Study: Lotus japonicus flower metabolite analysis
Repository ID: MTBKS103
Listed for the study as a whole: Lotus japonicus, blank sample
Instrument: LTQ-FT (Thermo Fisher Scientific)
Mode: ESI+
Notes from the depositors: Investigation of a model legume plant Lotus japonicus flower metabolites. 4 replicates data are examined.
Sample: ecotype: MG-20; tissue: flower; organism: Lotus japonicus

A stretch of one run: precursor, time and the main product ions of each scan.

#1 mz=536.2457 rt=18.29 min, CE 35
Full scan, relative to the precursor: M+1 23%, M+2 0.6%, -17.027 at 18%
strong (>30%): 260.021 277.075
weak (<5%): 518.699

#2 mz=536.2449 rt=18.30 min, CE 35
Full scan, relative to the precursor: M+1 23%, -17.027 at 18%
strong (>30%): 277.118
medium (5-30%): 260.225

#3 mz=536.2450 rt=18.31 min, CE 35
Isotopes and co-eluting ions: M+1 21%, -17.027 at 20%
strong (>30%): 260.201 277.067

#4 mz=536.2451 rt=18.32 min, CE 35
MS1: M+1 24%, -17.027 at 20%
strong (>30%): 260.085 277.142

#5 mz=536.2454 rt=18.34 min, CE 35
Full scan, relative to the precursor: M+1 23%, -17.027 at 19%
strong (>30%): 260.286 277.023

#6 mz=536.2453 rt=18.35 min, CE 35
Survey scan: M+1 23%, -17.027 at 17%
strong (>30%): 277.076
medium (5-30%): 260.141

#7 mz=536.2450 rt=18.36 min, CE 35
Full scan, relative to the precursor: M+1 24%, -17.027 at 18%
strong (>30%): 260.119 277.027

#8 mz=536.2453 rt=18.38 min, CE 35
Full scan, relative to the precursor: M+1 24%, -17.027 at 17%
strong (>30%): 260.141 277.041

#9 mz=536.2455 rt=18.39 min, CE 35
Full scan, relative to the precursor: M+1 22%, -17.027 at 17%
strong (>30%): 260.120 277.022

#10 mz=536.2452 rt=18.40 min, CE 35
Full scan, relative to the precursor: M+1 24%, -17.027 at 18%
strong (>30%): 260.118 277.069
medium (5-30%): 518.433
weak (<5%): 281.165 502.940 519.064

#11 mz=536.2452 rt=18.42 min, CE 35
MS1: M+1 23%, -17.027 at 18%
strong (>30%): 260.117 277.111
weak (<5%): 518.750

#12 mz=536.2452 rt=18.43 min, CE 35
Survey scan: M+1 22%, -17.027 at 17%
strong (>30%): 277.074
medium (5-30%): 260.027

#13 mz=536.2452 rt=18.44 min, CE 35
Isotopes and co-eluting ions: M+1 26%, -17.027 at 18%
strong (>30%): 260.133 277.144
medium (5-30%): 281.182 406.823 503.151 518.855 519.877
weak (<5%): 282.068 504.057

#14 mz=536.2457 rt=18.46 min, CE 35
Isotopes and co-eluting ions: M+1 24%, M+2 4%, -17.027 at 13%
strong (>30%): 260.125 277.125
medium (5-30%): 281.126 518.946
weak (<5%): 504.137 518.226 519.898

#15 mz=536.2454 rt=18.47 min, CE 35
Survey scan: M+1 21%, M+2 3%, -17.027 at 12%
strong (>30%): 260.207 277.086
medium (5-30%): 281.099 282.110 407.317 503.095 518.551 519.558
weak (<5%): 385.195 406.388 503.916 517.278

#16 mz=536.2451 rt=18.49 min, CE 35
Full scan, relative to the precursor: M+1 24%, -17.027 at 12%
strong (>30%): 260.053 277.123
weak (<5%): 281.016 518.948

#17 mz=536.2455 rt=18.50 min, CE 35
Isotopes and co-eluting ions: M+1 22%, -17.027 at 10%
strong (>30%): 260.096 277.094
medium (5-30%): 281.100 282.209 406.805 407.759 503.047 503.894 517.543 518.298 518.915 519.937
weak (<5%): 374.070 375.053 401.283 428.446 457.220 477.676

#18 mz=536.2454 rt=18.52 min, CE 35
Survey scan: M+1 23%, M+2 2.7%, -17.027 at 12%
strong (>30%): 260.186 277.034
medium (5-30%): 281.126 282.042 405.238 516.271 518.788
weak (<5%): 502.767 503.942 517.272 519.943

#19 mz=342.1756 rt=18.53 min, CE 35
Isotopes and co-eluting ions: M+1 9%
strong (>30%): 117.052 162.912 180.128 324.841
medium (5-30%): 324.011
weak (<5%): 164.008

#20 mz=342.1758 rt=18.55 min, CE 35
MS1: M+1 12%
strong (>30%): 117.066 162.903 180.146 324.753
weak (<5%): 323.669

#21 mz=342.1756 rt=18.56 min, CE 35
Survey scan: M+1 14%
strong (>30%): 117.058 162.925 180.114 324.688
medium (5-30%): 323.702

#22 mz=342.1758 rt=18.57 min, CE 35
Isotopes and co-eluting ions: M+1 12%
strong (>30%): 162.942 180.042 324.873
medium (5-30%): 324.142

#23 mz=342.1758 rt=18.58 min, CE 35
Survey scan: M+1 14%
strong (>30%): 117.075 162.892 180.082 324.782
weak (<5%): 323.850

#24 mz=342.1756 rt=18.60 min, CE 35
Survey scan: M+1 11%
strong (>30%): 117.137 162.905 180.050 324.884
medium (5-30%): 324.224

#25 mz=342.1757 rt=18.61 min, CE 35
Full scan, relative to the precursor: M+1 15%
strong (>30%): 117.067 162.904 180.052 324.851
medium (5-30%): 324.129

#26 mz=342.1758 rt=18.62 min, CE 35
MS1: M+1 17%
strong (>30%): 117.122 162.922 180.146 324.798
medium (5-30%): 323.975
weak (<5%): 163.896

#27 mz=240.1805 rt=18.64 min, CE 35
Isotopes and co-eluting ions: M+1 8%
strong (>30%): 195.081
medium (5-30%): 196.108

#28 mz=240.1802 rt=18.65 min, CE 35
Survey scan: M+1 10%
strong (>30%): 195.123
medium (5-30%): 196.173

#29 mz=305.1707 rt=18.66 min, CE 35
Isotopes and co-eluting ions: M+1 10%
strong (>30%): 258.108 259.209 286.186 287.038 288.172
medium (5-30%): 98.076 127.037 143.138 173.088 191.111 201.977 244.111 245.144 251.199 260.111 262.928 275.992 288.944
weak (<5%): 110.105 160.066 183.154 206.833 260.789 262.253 283.110

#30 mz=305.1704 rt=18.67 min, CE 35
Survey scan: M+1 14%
strong (>30%): 258.058 259.217 286.172 286.912 288.055 289.017
medium (5-30%): 97.971 143.040 171.992 190.840 205.968 216.213 244.013 255.861 273.157 274.923
weak (<5%): 113.140 146.070 217.198 270.293

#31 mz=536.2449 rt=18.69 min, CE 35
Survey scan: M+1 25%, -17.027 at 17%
strong (>30%): 281.275 404.983 406.088 488.243 517.127 518.083 519.043 520.042
medium (5-30%): 258.057 259.080 260.154 277.207 278.228 282.068 314.155 315.044 315.961 317.071 318.132 376.383 403.963 408.192 416.136 419.397 430.052 445.975 448.405 461.016 489.213 490.125 491.118 492.842 502.874 503.945 513.941 516.082

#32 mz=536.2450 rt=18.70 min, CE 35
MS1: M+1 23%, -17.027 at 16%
strong (>30%): 277.015 281.170 517.237 519.003 519.998
medium (5-30%): 242.036 260.236 282.239 298.754 315.192 316.179 317.084 318.037 333.222 370.375 372.105 373.228 374.156 375.340 390.097 404.973 406.156 416.139 419.177 437.117 438.441 450.029 454.749 455.732 488.072 489.189 496.383 502.833 504.072 516.141 518.052

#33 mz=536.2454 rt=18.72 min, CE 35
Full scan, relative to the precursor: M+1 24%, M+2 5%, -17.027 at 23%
strong (>30%): 277.083 518.937
medium (5-30%): 260.102 281.164 282.161 314.897 330.404 354.189 356.929 373.388 405.103 407.237 408.049 488.316 502.894 504.063 506.212 516.706 519.973
weak (<5%): 299.043 316.046 316.973 318.112 406.169 422.424 460.046 510.747

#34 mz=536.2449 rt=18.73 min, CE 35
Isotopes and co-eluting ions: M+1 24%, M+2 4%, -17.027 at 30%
strong (>30%): 277.093 518.910
medium (5-30%): 230.050 260.086 278.153 281.170 282.244 310.171 311.190 325.810 404.373 405.082 429.262 431.361 438.103 484.189 503.014 503.712 504.717 517.227 520.086
weak (<5%): 199.092 213.118 274.912 323.120 373.138 374.008 375.122 389.471 410.189 434.776 443.949 445.300 489.091 500.008 512.886

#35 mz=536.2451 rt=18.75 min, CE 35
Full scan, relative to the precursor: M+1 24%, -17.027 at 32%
strong (>30%): 277.115 281.213
medium (5-30%): 220.076 258.261 282.192 310.185 375.176 407.201 415.336 502.724 504.008 505.751 518.821 520.025
weak (<5%): 154.157 172.941 260.033 316.193 379.061 404.891 440.323 451.020 470.469 472.206 516.989

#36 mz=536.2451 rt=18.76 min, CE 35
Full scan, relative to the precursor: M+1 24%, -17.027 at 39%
strong (>30%): 276.985
medium (5-30%): 242.188 260.136

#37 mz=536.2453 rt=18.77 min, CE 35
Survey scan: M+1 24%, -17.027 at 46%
strong (>30%): 277.012
medium (5-30%): 260.213
weak (<5%): 242.171 518.588

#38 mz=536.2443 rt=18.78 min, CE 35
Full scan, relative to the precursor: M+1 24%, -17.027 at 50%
strong (>30%): 277.109
medium (5-30%): 260.167 518.706
weak (<5%): 242.124 281.291

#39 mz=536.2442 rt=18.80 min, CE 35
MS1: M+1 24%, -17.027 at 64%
strong (>30%): 277.062
medium (5-30%): 260.158
weak (<5%): 242.092 518.602

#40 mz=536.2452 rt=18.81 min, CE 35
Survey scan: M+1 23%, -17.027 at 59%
strong (>30%): 277.051
medium (5-30%): 260.031 281.010 407.165 416.430 504.294 518.941
weak (<5%): 299.226 341.372 461.417 507.111 518.228 520.060
